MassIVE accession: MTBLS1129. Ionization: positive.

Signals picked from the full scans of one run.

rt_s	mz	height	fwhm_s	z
154	255.942	1.6e4	4	-
154	500.261	6.7e3	2	3
154	500.098	5.1e3	2	3
154	154.004	4.5e3	114	-
154	547.760	5.8e3	2	2
155	177.951	7.6e3	15	-
155	358.198	6.0e3	2	-
155	246.167	1.2e4	3	-
156	583.278	8.7e3	2	2
156	578.184	9.1e3	3	-
156	924.477	5.4e3	2	-
156	770.568	2.2e4	2	3
156	621.828	2.2e4	3	-
156	660.633	2.2e4	2	-
156	661.060	1.7e4	2	-
156	771.067	1.7e4	3	-
156	578.430	1.5e4	2	-
156	695.072	1.3e4	2	-
156	950.289	1.2e4	2	-
156	791.744	1.2e4	2	1
156	834.082	1.1e4	3	1
156	950.092	8.2e3	2	1
156	715.937	8.2e3	1	-
156	770.397	8.2e3	2	-
156	798.402	7.7e3	2	-
156	798.564	6.9e3	2	-
156	831.586	6.6e3	2	3
156	626.065	6.6e3	2	-
156	713.214	6.4e3	3	-
156	594.059	6.1e3	2	-
156	782.413	5.9e3	3	3
156	713.081	5.0e3	1	-
156	552.399	4.9e3	3	-
156	798.740	4.8e3	3	-
156	838.240	4.8e3	3	2
156	684.634	4.8e3	3	-
156	594.811	4.3e3	3	-
156	578.804	4.3e3	3	-
156	776.888	4.0e3	2	3
156	587.055	3.7e3	3	2
156	660.921	2.5e4	2	-
156	621.073	2.3e4	2	1
156	715.645	2.3e4	2	-
156	715.214	2.1e4	2	1
156	679.496	2.0e4	2	-
156	594.314	1.9e4	2	-
156	594.435	1.8e4	2	-
156	994.101	1.7e4	2	-
156	594.187	1.6e4	2	2
156	678.779	1.5e4	2	-
156	715.785	1.5e4	3	-
156	578.302	1.3e4	3	-
156	594.564	1.3e4	2	-
156	993.103	1.2e4	2	-
156	661.205	1.2e4	2	-
156	694.929	1.2e4	2	-
156	950.491	1.1e4	2	-
156	670.927	1.1e4	2	-
156	671.063	1.1e4	3	-
156	679.643	1.0e4	2	-
156	840.738	9.6e3	2	-
156	621.951	9.3e3	3	-
156	782.574	9.3e3	2	-
156	670.780	9.0e3	3	-
156	695.218	8.7e3	2	-
156	619.198	8.6e3	3	-
156	671.209	8.5e3	2	-
156	831.751	8.5e3	2	3
156	661.347	8.5e3	3	-
156	578.558	8.3e3	2	-
156	924.684	7.8e3	2	-
156	715.071	7.8e3	2	1
156	660.490	7.6e3	2	-
156	619.072	7.5e3	2	-
156	694.785	7.5e3	2	-
156	950.687	7.1e3	2	-
156	782.403	7.1e3	2	2
156	695.357	7.0e3	2	-
156	841.072	6.8e3	2	-
156	626.194	6.6e3	2	-
156	840.570	6.6e3	3	3
156	998.098	6.4e3	2	-
156	619.320	6.2e3	2	-
156	798.236	6.0e3	2	3
156	777.056	5.5e3	2	-
156	642.623	5.5e3	2	-
156	713.361	5.4e3	3	-
156	925.078	5.4e3	2	-
156	997.897	5.3e3	2	-
156	684.486	5.3e3	2	-
156	547.177	5.2e3	2	-
156	618.943	5.1e3	3	2
156	998.297	5.0e3	2	-
156	626.314	4.8e3	3	-
156	671.348	4.7e3	2	-
156	587.308	4.6e3	1	-
156	720.916	4.5e3	2	-
156	578.057	4.4e3	3	-
156	810.579	4.4e3	2	3
156	697.647	4.3e3	2	-
156	721.061	4.1e3	2	-
156	642.763	4.0e3	2	-
156	957.883	4.0e3	3	-
156	694.646	3.9e3	2	1
156	707.507	3.8e3	2	-
156	749.726	3.7e3	2	-
156	712.935	3.7e3	3	-
156	552.284	3.7e3	3	3
156	997.694	3.6e3	2	-
156	587.439	3.6e3	2	-
156	684.344	3.6e3	2	-
156	666.197	3.6e3	2	-
156	562.176	3.6e3	2	-
157	594.443	1.3e4	4	-
157	678.789	1.2e4	3	1
157	652.806	7.1e3	2	2
157	749.394	5.6e3	3	-
157	720.774	5.5e3	3	-
157	642.486	5.3e3	2	-
157	749.220	5.0e3	2	3
157	587.184	5.0e3	2	-
157	838.078	4.5e3	3	3
157	642.334	4.4e3	3	-
157	552.508	4.1e3	3	-
157	695.509	3.9e3	3	-
157	789.070	3.6e3	2	-
157	713.223	5.2e3	2	-
158	383.897	4.0e3	2	3
158	948.085	5.7e3	2	-
158	947.879	3.7e3	3	-
158	796.561	3.7e3	2	-
158	677.639	2.3e4	2	-
158	677.351	1.9e4	2	1
158	790.242	1.8e4	3	-
158	677.788	1.7e4	2	-
158	592.937	1.5e4	2	-
158	593.062	1.4e4	2	-
158	790.078	1.3e4	2	3
158	790.576	1.1e4	3	-
158	593.188	1.1e4	2	-
158	592.812	1.0e4	2	2
158	677.924	9.3e3	3	-
158	677.212	7.6e3	2	1
158	733.848	7.6e3	2	2
158	789.908	5.0e3	2	1
158	948.290	4.0e3	3	-
158	948.495	3.9e3	2	-
158	592.688	3.8e3	3	-
158	593.439	3.8e3	2	-
159	502.216	5.3e3	2	3
159	190.089	9.7e3	2	-
159	390.607	5.1e3	2	-
159	390.810	4.3e3	2	-
159	390.802	5.0e3	2	-
159	177.138	4.5e3	6	-
160	594.108	4.8e3	2	-
160	409.181	3.8e3	2	-
160	371.228	1.5e4	2	1
160	257.975	6.8e3	4	-
160	706.366	5.8e3	2	-
160	571.295	5.3e3	2	-
160	236.070	4.6e3	5	-
160	618.079	3.9e3	2	-
160	706.225	7.2e3	2	-
160	706.087	6.5e3	3	-
160	823.597	5.5e3	4	-
160	705.940	5.2e3	3	-
160	362.239	4.7e3	3	-
160	599.386	4.4e3	2	1
160	570.898	4.0e3	2	-
160	706.519	3.8e3	2	-
161	667.091	6.0e3	2	2
161	699.356	5.9e3	2	2
161	666.848	5.3e3	2	2
161	728.208	4.5e3	3	-
161	699.107	4.1e3	2	2
161	728.551	3.5e3	2	-
161	624.327	4.7e3	2	-
161	728.044	4.4e3	3	3
161	272.183	1.9e4	3	1
161	377.144	1.3e4	2	-
161	543.616	1.1e4	2	1
161	336.192	6.2e3	2	1
161	544.286	4.8e3	2	-
161	695.367	4.2e3	3	-
161	399.126	4.1e3	3	-
161	695.222	3.8e3	3	-
161	272.186	1.8e4	2	1
161	147.091	1.7e4	4	1
161	215.125	1.4e4	4	-
162	766.767	1.9e4	1	-
162	787.368	1.4e4	2	2
162	787.119	9.8e3	2	2
162	630.305	7.5e3	2	-
162	778.884	7.1e3	2	-
162	218.974	5.0e3	3	-
162	830.596	4.7e3	3	-
162	630.503	4.4e3	2	-
162	793.178	4.2e3	3	-
162	830.400	4.2e3	3	-
162	207.124	3.8e3	2	-
162	830.199	3.8e3	2	-
162	793.591	3.8e3	3	-
162	783.383	3.7e3	2	2
162	766.562	2.5e4	4	-
162	766.360	1.9e4	3	-
162	778.645	1.7e4	3	-
162	947.963	1.3e4	2	-
162	957.949	8.6e3	4	-
162	630.108	8.3e3	3	-
162	330.201	6.6e3	2	-
162	957.694	6.1e3	3	-
162	774.149	6.0e3	3	-
162	759.972	4.8e3	4	-
162	763.371	4.7e3	4	-
162	763.564	4.7e3	4	-
162	953.962	4.3e3	2	-
162	706.367	3.9e3	2	-
162	823.932	3.9e3	5	-
163	766.155	7.4e3	2	-
163	638.811	4.0e3	2	3
163	793.383	3.9e3	3	-
163	236.999	6.7e3	12	-
163	511.757	6.9e3	2	-
164	736.164	1.1e4	2	-
164	735.965	1.0e4	2	1
164	736.365	8.2e3	2	-
164	511.508	6.5e3	2	2
164	736.566	6.1e3	2	-
164	573.804	3.6e3	3	-
164	257.975	6.5e3	4	-
164	919.699	5.2e3	4	-
164	774.548	4.3e3	3	-
164	949.211	1.8e4	4	-
164	766.968	1.3e4	4	-
164	958.198	8.4e3	4	-
164	767.164	8.2e3	3	-
164	958.451	7.4e3	4	-
164	767.363	5.2e3	4	-
164	774.352	4.9e3	5	-
164	958.697	4.1e3	4	-
164	954.203	3.7e3	3	2
165	478.238	5.8e3	2	2
165	478.491	5.7e3	2	-
165	218.977	5.4e3	4	-
165	792.145	4.5e3	1	-
165	538.784	1.3e4	2	-
165	272.936	1.0e4	6	-
165	539.282	3.7e3	2	-
165	455.976	3.7e3	2	2
165	255.010	3.6e3	10	-
165	300.199	2.2e4	2	2
165	415.254	9.7e3	2	-
165	538.536	8.5e3	2	2
165	456.228	4.0e3	2	-
166	255.942	1.5e4	5	-
166	360.237	7.1e3	3	-
166	263.138	4.4e3	2	-
166	919.951	7.8e3	2	2
166	920.199	7.1e3	2	-
166	343.130	1.1e4	2	-
166	688.768	3.8e3	2	2
167	397.226	1.3e4	2	2
167	248.223	1.9e4	2	-
167	911.946	6.6e3	2	2
167	441.785	1.1e4	2	2
167	177.953	7.5e3	67	-
167	882.565	6.1e3	2	1
167	294.862	5.0e3	2	3
167	231.904	6.8e3	3	-
167	218.974	5.7e3	7	-
168	245.135	6.5e3	3	-
168	555.363	6.4e3	2	-
168	236.073	4.6e3	2	-
169	257.979	6.9e3	4	-
169	255.945	1.6e4	7	-
169	434.230	5.2e3	2	-
169	557.638	3.9e3	2	-
169	578.302	9.0e3	2	3
169	433.982	5.2e3	3	-
169	273.095	4.2e3	2	-
169	282.903	3.8e3	11	-
170	257.975	6.4e3	2	-
170	481.261	2.2e4	2	1
170	459.279	4.7e3	2	-
171	431.997	1.4e4	3	1
171	236.070	4.4e3	1	-
171	597.989	7.4e3	2	-
171	299.492	6.1e3	3	2
171	169.045	5.0e3	119	-
171	308.479	6.8e3	3	2
172	257.979	5.7e3	2	-
172	434.194	3.5e3	2	-
172	565.607	1.9e4	2	3
172	393.954	9.8e3	2	-
172	469.501	7.3e3	2	2
172	469.750	6.8e3	3	-
172	474.909	6.6e3	2	3
172	236.073	4.4e3	2	-
172	416.227	4.2e3	3	-
173	520.803	1.1e4	2	2
173	402.686	8.1e3	3	-
173	402.939	6.8e3	2	-
173	536.583	6.0e3	2	3
173	403.194	4.6e3	2	-
173	601.330	6.3e3	3	-
173	785.395	5.1e3	3	2
174	218.977	5.4e3	7	-
174	475.325	5.4e3	1	1
174	407.455	7.1e3	2	2
174	407.709	6.0e3	2	-
174	445.013	4.5e3	2	-
175	520.333	2.1e4	2	-
175	224.072	5.2e3	2	-
175	445.256	3.9e3	2	-
175	503.307	3.5e3	3	-
175	184.002	1.6e4	253	-
175	418.246	6.2e3	2	-
175	255.010	3.6e3	7	-
176	218.974	4.9e3	3	-
176	304.211	4.9e3	2	-
176	532.619	4.1e3	2	3
177	448.214	6.8e3	3	3
177	278.027	3.6e3	6	-
178	56.966	3.6e3	115	-
178	257.979	6.2e3	6	-
178	564.358	1.6e4	2	1
178	569.313	8.8e3	2	1
178	118.122	8.4e3	37	-
178	256.954	4.5e3	18	-
178	115.960	3.6e3	26	-
179	276.126	1.9e4	1	-
179	612.331	5.0e3	2	-
179	459.480	7.6e3	2	-
179	459.733	4.7e3	2	-
180	448.254	8.3e3	2	-
180	183.185	5.8e3	2	-
180	123.040	1.5e4	300	-
180	265.223	1.3e4	2	-
180	257.975	6.2e3	7	-
180	199.187	5.2e3	122	-
180	255.010	3.8e3	5	-
181	168.024	4.7e3	130	-
181	316.055	2.6e4	2	-
181	198.940	2.1e4	1	-
181	188.919	1.6e4	1	-
181	231.907	1.2e4	32	-
181	273.955	1.0e4	30	-
181	280.095	9.5e3	2	-
181	100.111	7.1e3	1	-
181	77.038	7.1e3	1	-
181	255.942	1.8e4	6	-
181	272.933	1.1e4	17	-
181	273.951	6.5e3	4	-
182	179.063	3.6e3	4	-
182	608.382	1.0e4	2	1
182	236.070	4.3e3	6	-
182	613.339	5.6e3	2	-
183	272.936	9.6e3	3	-
184	861.663	3.9e3	2	-
184	861.820	3.9e3	3	-
184	551.696	4.5e3	2	-
184	551.894	3.7e3	2	-
185	481.567	3.9e3	2	-
185	272.933	9.6e3	8	-
185	652.408	6.0e3	2	-
185	556.988	5.5e3	3	3
185	875.967	4.1e3	3	-
185	657.363	3.7e3	3	-
186	255.945	1.5e4	6	-
186	326.065	5.0e3	2	-
186	255.010	3.7e3	6	-
186	443.006	4.1e3	2	-
186	442.762	4.7e3	2	2
187	243.206	1.7e4	3	-
187	726.343	5.4e3	3	2
187	470.761	1.3e4	2	2
188	935.989	7.6e3	3	-
188	935.841	6.2e3	2	-
188	936.273	6.1e3	3	-
188	936.419	5.6e3	3	-
188	936.130	7.6e3	3	-
188	935.851	5.3e3	3	-
188	696.432	4.3e3	2	-
189	713.689	7.8e3	2	3
189	713.425	7.3e3	3	-
189	257.975	5.6e3	8	-
189	236.070	3.5e3	3	-
189	229.139	1.8e4	7	-
189	273.166	1.7e4	4	-
189	713.419	9.7e3	2	-
189	357.216	5.0e3	2	-
189	217.107	9.9e3	2	-
189	173.080	5.0e3	3	-
190	460.254	5.0e3	2	-
190	301.074	3.9e3	73	-
190	204.105	1.4e4	2	1
191	278.027	3.6e3	12	-
191	272.936	1.0e4	4	-
191	402.251	8.5e3	2	-
